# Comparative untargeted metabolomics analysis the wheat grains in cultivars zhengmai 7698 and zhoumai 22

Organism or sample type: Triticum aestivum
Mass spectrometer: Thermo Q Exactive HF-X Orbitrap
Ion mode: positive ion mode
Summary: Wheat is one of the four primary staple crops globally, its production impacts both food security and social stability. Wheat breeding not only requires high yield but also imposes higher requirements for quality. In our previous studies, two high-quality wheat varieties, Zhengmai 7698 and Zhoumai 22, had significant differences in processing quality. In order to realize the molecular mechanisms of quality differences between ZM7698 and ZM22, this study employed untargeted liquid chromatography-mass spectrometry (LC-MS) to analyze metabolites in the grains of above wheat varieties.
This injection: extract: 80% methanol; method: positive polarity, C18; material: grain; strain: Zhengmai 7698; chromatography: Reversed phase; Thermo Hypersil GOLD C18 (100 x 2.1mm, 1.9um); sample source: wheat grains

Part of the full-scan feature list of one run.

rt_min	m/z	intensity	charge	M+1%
11.30	925.709	6.8e6	1	57
11.30	855.499	4.2e6	1	54
11.31	655.468	1.7e7	1	42
11.31	441.334	7.6e6	1	31
11.31	1086.804	6.3e6	1	63
11.31	1256.002	5.5e6	1	63
11.31	573.412	5.3e6	-	-
11.31	602.483	4.5e6	-	-
11.31	419.352	4.4e6	-	-
11.31	401.271	3.7e6	-	-
11.31	822.561	3.7e6	1	49
11.32	784.486	2.5e7	1	43
11.32	522.597	2.0e7	1	33
11.32	645.470	1.5e7	1	47
11.32	859.529	1.3e7	1	38
11.32	451.318	8.9e6	1	33
11.32	284.295	7.4e6	1	22
11.32	133.002	6.7e6	-	-
11.32	774.562	4.3e6	1	70
11.32	852.472	4.1e6	1	54
11.33	879.496	1.8e7	-	-
11.33	758.503	1.2e7	1	46
11.33	832.573	5.5e6	1	61
11.33	1204.057	5.2e6	1	88
11.33	758.187	3.3e6	-	-
11.34	633.507	8.3e6	1	56
11.34	272.944	8.0e6	-	-
11.34	603.524	4.3e6	-	-
11.34	437.339	3.8e6	-	-
11.34	125.000	3.5e6	-	-
11.35	184.073	2.6e7	-	-
11.35	780.466	9.7e6	-	-
11.35	447.323	6.8e6	1	33
11.35	689.473	4.2e6	1	43
11.36	425.341	9.6e6	1	37
11.36	833.537	5.5e6	1	46
11.36	1431.063	5.2e6	1	87
11.36	977.579	5.2e6	1	43
11.36	1397.056	5.1e6	1	80
11.36	781.487	3.7e6	1	78
11.37	408.919	3.6e6	-	-
11.38	781.469	4.2e6	-	-
11.39	762.585	9.3e6	-	-
11.39	916.525	9.3e6	1	52
11.39	204.957	6.1e6	-	-
11.39	340.932	3.5e6	-	-
11.40	781.052	1.9e7	1	18
11.40	758.650	1.7e7	1	44
11.40	722.480	1.3e7	1	28
11.40	1159.332	1.1e7	2	139
11.40	221.601	3.9e6	-	-
11.40	1194.330	3.7e6	-	-
11.41	760.511	5.1e6	1	40
11.41	911.567	3.5e6	1	52
11.42	796.523	2.3e7	-	-
11.42	826.546	3.9e6	1	61
11.42	1148.837	3.5e6	2	70
11.43	968.634	1.6e7	1	37
11.43	151.045	1.0e7	1	15
11.43	955.596	5.8e6	1	48
11.44	817.543	2.6e7	1	50
11.44	390.773	1.7e7	2	59
11.44	770.055	1.0e7	1	33
11.44	766.579	9.8e6	1	46
11.44	449.339	6.3e6	1	35
11.44	758.463	6.2e6	1	54
11.44	335.243	5.1e6	-	-
11.44	141.031	1.2e7	-	-
11.44	758.696	5.5e6	-	-
11.45	797.526	1.2e7	1	41
11.46	483.306	5.9e6	2	87
11.47	779.542	7.7e6	-	-
11.47	381.268	5.0e6	-	-
11.47	166.062	3.5e6	-	-
11.48	411.325	1.6e7	1	37
11.48	288.922	1.5e7	-	-
11.48	220.935	1.3e7	-	-
11.48	620.530	1.2e7	-	-
11.48	339.289	1.0e7	-	-
11.48	151.075	6.3e6	-	-
11.48	111.021	6.0e6	-	-
11.48	910.508	5.1e6	-	-
11.48	759.677	3.8e6	-	-
11.48	449.281	3.5e6	-	-
11.48	463.318	3.5e6	-	-
11.49	433.307	2.5e7	1	29
11.49	191.107	1.3e7	-	-
11.49	410.317	1.0e7	-	-
11.49	432.300	1.0e7	-	-
11.49	721.185	7.7e6	1	67
11.49	105.040	7.3e6	-	-
11.49	137.066	7.2e6	-	-
11.49	107.288	5.1e6	-	-
11.50	184.974	6.6e6	-	-
11.50	418.879	4.5e6	-	-
11.50	716.228	4.4e6	1	47
11.50	981.591	4.3e6	1	50
11.51	503.443	7.9e6	-	-
11.52	350.892	1.0e7	-	-
11.52	870.076	9.6e6	2	102
11.52	1156.324	7.5e6	2	135
11.52	769.020	6.1e6	-	-
11.52	758.393	3.9e6	-	-
11.53	284.295	1.4e7	1	18
11.53	645.470	9.3e6	1	58
11.53	314.931	5.8e6	-	-
11.53	502.329	5.6e6	-	-
11.53	591.931	3.8e6	-	-
11.54	471.299	1.4e7	1	24
11.54	583.397	1.4e7	1	42
11.54	152.947	5.8e6	-	-
11.54	533.271	5.4e6	2	67
11.54	816.529	4.9e6	-	-
11.54	833.481	4.6e6	1	49
11.54	116.975	3.6e6	-	-
11.54	1249.860	3.5e6	-	-
11.55	842.522	2.1e7	1	43
11.55	438.343	6.6e6	1	30
11.55	669.542	4.7e6	1	49
11.55	480.850	3.9e6	-	-
11.56	321.315	2.5e7	1	21
11.56	697.658	1.9e7	1	51
11.56	675.676	1.5e7	1	53
11.56	282.905	1.5e7	-	-
11.56	879.741	9.7e6	1	65
11.56	454.320	6.6e6	-	-
11.56	303.305	5.5e6	-	-
11.56	768.518	5.1e6	-	-
11.56	675.423	3.4e6	-	-
11.57	567.429	2.2e7	2	58
11.57	426.287	5.8e6	-	-
11.57	357.315	5.6e6	-	-
11.57	777.036	4.6e6	-	-
11.57	406.317	3.5e6	-	-
11.58	552.252	1.4e7	1	35
11.58	149.019	1.1e7	-	-
11.58	812.616	9.4e6	1	48
11.58	412.863	6.7e6	-	-
11.58	408.315	6.4e6	-	-
11.58	119.056	4.9e6	-	-
11.58	633.509	4.6e6	-	-
11.58	816.025	4.4e6	1	65
11.58	413.341	4.1e6	-	-
11.58	204.661	3.9e6	-	-
11.59	376.298	2.0e7	1	28
11.59	400.758	6.0e6	-	-
11.59	566.624	5.4e6	1	48
11.59	542.821	3.9e6	-	-
11.60	615.580	2.3e7	1	45
11.60	351.221	2.0e7	1	27
11.60	509.418	1.6e7	1	35
11.60	528.720	1.4e7	2	63
11.60	397.754	1.2e7	-	-
11.60	427.357	9.3e6	-	-
11.60	149.045	5.8e6	-	-
11.60	148.978	4.8e6	-	-
11.60	653.478	4.5e6	-	-
11.60	593.598	4.3e6	-	-
11.60	672.779	4.3e6	-	-
11.60	589.481	4.0e6	-	-
11.61	449.339	1.2e7	1	32
11.61	779.050	8.2e6	-	-
11.62	116.982	1.1e7	-	-
11.62	543.336	4.7e6	-	-
11.62	444.889	3.5e6	-	-
11.63	149.019	2.0e7	-	-
11.63	319.195	1.5e7	1	23
11.63	116.990	1.5e7	-	-
11.63	221.596	4.1e6	-	-
11.63	327.220	3.8e6	-	-
11.64	778.470	2.4e7	1	45
11.64	116.981	1.5e7	-	-
11.64	116.980	8.0e6	-	-
11.64	329.242	7.4e6	2	44
11.64	248.977	6.6e6	-	-
11.64	398.256	5.9e6	-	-
11.64	117.009	4.8e6	-	-
11.64	951.725	4.7e6	1	61
11.64	949.710	3.8e6	-	-
11.65	757.044	7.7e6	1	42
11.65	593.699	7.1e6	-	-
11.65	658.489	7.1e6	-	-
11.65	116.977	5.4e6	-	-
11.65	410.762	5.3e6	2	52
11.65	246.932	5.2e6	-	-
11.65	432.719	4.1e6	-	-
11.65	154.015	4.1e6	-	-
11.65	190.991	3.5e6	-	-
11.66	230.966	2.4e7	-	-
11.66	246.938	8.9e6	-	-
11.66	536.504	5.0e6	-	-
11.66	203.059	4.0e6	-	-
11.66	437.330	3.5e6	-	-
11.67	131.002	8.5e6	-	-
11.67	716.567	5.2e6	-	-
11.67	447.324	4.1e6	-	-
11.68	657.485	1.5e7	-	-
11.68	554.515	9.9e6	1	45
11.68	136.036	6.6e6	-	-
11.68	425.341	4.5e6	-	-
